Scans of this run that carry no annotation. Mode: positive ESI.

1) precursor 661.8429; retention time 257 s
230.1110 / 1.00
201.1220 / 0.49
300.1884 / 0.40
173.1272 / 0.25
463.2572 / 0.18
231.1185 / 0.18
301.1968 / 0.14
365.2180 / 0.12
245.1121 / 0.11
217.1321 / 0.09

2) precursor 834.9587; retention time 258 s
834.9602 / 1.00
229.1529 / 0.27
421.1717 / 0.23
292.1286 / 0.13
730.3805 / 0.10
422.1710 / 0.05
624.8793 / 0.05
625.3853 / 0.04
293.1323 / 0.04
686.3978 / 0.03

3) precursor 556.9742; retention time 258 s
229.1528 / 1.00
292.1272 / 0.38
136.0740 / 0.35
181.0964 / 0.20
421.1707 / 0.19
169.1331 / 0.10
230.1582 / 0.10
275.1017 / 0.10
264.1358 / 0.09
293.1289 / 0.07

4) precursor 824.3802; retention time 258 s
229.1549 / 1.00
562.2121 / 0.87
440.2490 / 0.86
491.1763 / 0.79
563.2159 / 0.30
360.1893 / 0.28
376.1478 / 0.16
492.1784 / 0.14
755.3987 / 0.13
647.3044 / 0.13

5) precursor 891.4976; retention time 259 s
889.4836 / 1.00
383.2262 / 0.49
627.3508 / 0.36
891.4921 / 0.29
647.3370 / 0.17
628.3387 / 0.14
628.3688 / 0.14
245.1217 / 0.11
384.2282 / 0.11
244.1284 / 0.10

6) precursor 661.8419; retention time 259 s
245.1110 / 1.00
230.1121 / 0.67
201.1210 / 0.50
496.3086 / 0.22
300.1880 / 0.20
173.1264 / 0.15
583.3212 / 0.14
229.1527 / 0.12
136.0724 / 0.09
246.1143 / 0.08

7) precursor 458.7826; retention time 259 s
229.1521 / 1.00
365.1908 / 0.40
230.1562 / 0.17
366.1943 / 0.14
110.0708 / 0.12
347.1775 / 0.11
251.1483 / 0.10
223.1562 / 0.08
200.1389 / 0.06
279.1432 / 0.06

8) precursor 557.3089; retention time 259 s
229.1543 / 1.00
136.0734 / 0.38
292.1296 / 0.25
181.0979 / 0.24
421.1772 / 0.16
169.1314 / 0.15
230.1575 / 0.10
293.1277 / 0.09
197.1258 / 0.09
275.1006 / 0.08

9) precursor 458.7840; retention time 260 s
229.1517 / 1.00
365.1902 / 0.44
347.1832 / 0.13
230.1527 / 0.10
110.0704 / 0.09
251.1481 / 0.09
366.1952 / 0.07
279.1446 / 0.06
223.1523 / 0.05
374.2137 / 0.05

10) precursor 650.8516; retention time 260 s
230.1130 / 1.00
300.1907 / 0.21
201.1245 / 0.19
337.2244 / 0.11
365.2173 / 0.11
610.3370 / 0.09
244.1299 / 0.09
594.3306 / 0.08
231.0994 / 0.08
560.3108 / 0.07

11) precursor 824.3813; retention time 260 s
229.1530 / 1.00
562.2138 / 0.90
244.1268 / 0.79
440.2496 / 0.72
491.1765 / 0.54
563.2154 / 0.33
360.1977 / 0.31
441.2533 / 0.31
245.1332 / 0.28
492.1854 / 0.23

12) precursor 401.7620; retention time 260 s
251.1490 / 1.00
376.2007 / 0.56
229.1549 / 0.44
223.1532 / 0.39
364.2370 / 0.29
211.1397 / 0.23
178.1343 / 0.16
233.1411 / 0.12
261.1342 / 0.10
234.1192 / 0.10

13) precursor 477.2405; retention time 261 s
245.1120 / 1.00
120.0795 / 0.42
295.1425 / 0.39
267.1491 / 0.31
217.1292 / 0.13
394.2039 / 0.12
169.0948 / 0.11
246.1152 / 0.11
296.1481 / 0.10
227.1027 / 0.08

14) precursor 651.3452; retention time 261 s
231.0960 / 1.00
230.1111 / 0.31
300.1865 / 0.27
201.1187 / 0.18
365.2160 / 0.16
595.2881 / 0.14
609.3461 / 0.12
173.1244 / 0.12
463.2466 / 0.12
435.2678 / 0.11

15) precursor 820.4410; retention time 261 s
244.1269 / 1.00
245.1290 / 0.16
656.3251 / 0.14
360.1953 / 0.10
620.3401 / 0.09
562.2173 / 0.07
357.2137 / 0.06
263.1367 / 0.06
657.3187 / 0.05
229.1545 / 0.05

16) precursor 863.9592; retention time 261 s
244.1279 / 1.00
245.1306 / 0.14
656.3251 / 0.12
300.1907 / 0.07
707.3768 / 0.07
463.2498 / 0.05
357.2155 / 0.05
657.3293 / 0.04
201.1209 / 0.03
708.3793 / 0.03

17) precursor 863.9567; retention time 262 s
244.1274 / 1.00
656.3270 / 0.17
245.1301 / 0.12
300.1882 / 0.08
463.2567 / 0.07
357.2109 / 0.06
707.3760 / 0.05
657.3220 / 0.05
708.3711 / 0.02
464.2568 / 0.02

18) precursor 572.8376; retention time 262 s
229.1538 / 1.00
244.1299 / 0.34
201.1196 / 0.09
230.1537 / 0.08
300.1908 / 0.07
173.1331 / 0.06
365.2211 / 0.06
337.2172 / 0.05
211.1423 / 0.05
231.1634 / 0.05

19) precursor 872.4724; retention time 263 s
244.1275 / 1.00
656.3246 / 0.16
300.1881 / 0.14
463.2531 / 0.08
245.1315 / 0.07
863.9520 / 0.05
707.3840 / 0.04
864.4565 / 0.03
708.3748 / 0.03
657.3237 / 0.03

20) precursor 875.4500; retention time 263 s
244.1274 / 1.00
300.1924 / 0.15
656.3268 / 0.12
245.1308 / 0.10
875.4481 / 0.09
463.2501 / 0.08
657.3278 / 0.06
357.2060 / 0.05
707.3730 / 0.04
435.2595 / 0.04

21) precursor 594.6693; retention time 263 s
229.1520 / 1.00
249.1587 / 0.24
405.2113 / 0.22
136.0741 / 0.20
230.1562 / 0.16
258.1075 / 0.14
101.0705 / 0.11
287.0931 / 0.11
197.1231 / 0.11
277.1469 / 0.09

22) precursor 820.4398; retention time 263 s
244.1274 / 1.00
656.3229 / 0.20
620.3575 / 0.15
245.1073 / 0.14
217.1323 / 0.11
818.4245 / 0.10
365.2097 / 0.10
521.2563 / 0.09
820.4350 / 0.08
657.3126 / 0.08

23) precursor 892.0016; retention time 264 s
892.0028 / 1.00
534.2540 / 0.40
229.1519 / 0.35
843.4593 / 0.13
405.2093 / 0.11
530.2930 / 0.11
258.1053 / 0.11
535.2514 / 0.09
889.4814 / 0.07
730.3636 / 0.06

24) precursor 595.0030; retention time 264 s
229.1525 / 1.00
249.1574 / 0.20
405.2110 / 0.17
258.1052 / 0.15
230.1594 / 0.14
136.0756 / 0.13
534.2535 / 0.13
277.1550 / 0.12
197.1274 / 0.09
592.3122 / 0.07

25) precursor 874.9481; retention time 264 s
244.1285 / 1.00
357.2122 / 0.14
300.1898 / 0.13
656.3214 / 0.10
245.1362 / 0.08
707.3715 / 0.07
463.2554 / 0.05
435.2668 / 0.05
229.1564 / 0.05
874.9375 / 0.05

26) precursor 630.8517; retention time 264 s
229.1524 / 1.00
230.1545 / 0.19
187.1034 / 0.15
583.3246 / 0.08
475.2208 / 0.07
150.0555 / 0.06
249.1227 / 0.06
215.0978 / 0.06
227.0989 / 0.04
199.1446 / 0.04

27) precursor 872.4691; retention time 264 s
244.1260 / 1.00
300.1855 / 0.16
245.1282 / 0.14
656.3177 / 0.12
463.2488 / 0.11
357.2109 / 0.08
707.3874 / 0.08
657.3181 / 0.07
678.2994 / 0.05
147.0721 / 0.03

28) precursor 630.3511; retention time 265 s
229.1524 / 1.00
230.1553 / 0.14
187.1052 / 0.13
215.0996 / 0.06
150.0564 / 0.04
475.2215 / 0.03
249.1244 / 0.03
583.3227 / 0.02
227.1032 / 0.02
171.1475 / 0.02

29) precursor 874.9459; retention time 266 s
244.1290 / 1.00
245.1324 / 0.13
656.3314 / 0.11
463.2495 / 0.08
657.3137 / 0.07
300.1933 / 0.07
707.3746 / 0.06
874.9492 / 0.05
464.2532 / 0.05
201.1252 / 0.04

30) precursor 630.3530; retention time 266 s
229.1527 / 1.00
230.1559 / 0.12
187.1060 / 0.11
215.1009 / 0.05
630.3500 / 0.03

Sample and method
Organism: Mus musculus
MS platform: maXis
Preparation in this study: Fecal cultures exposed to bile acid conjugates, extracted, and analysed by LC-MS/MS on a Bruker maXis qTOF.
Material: fecal culture
Treatment: Phe-conjugated bile acid
Method: LC-MS maXis
Dose: 25 uM
Data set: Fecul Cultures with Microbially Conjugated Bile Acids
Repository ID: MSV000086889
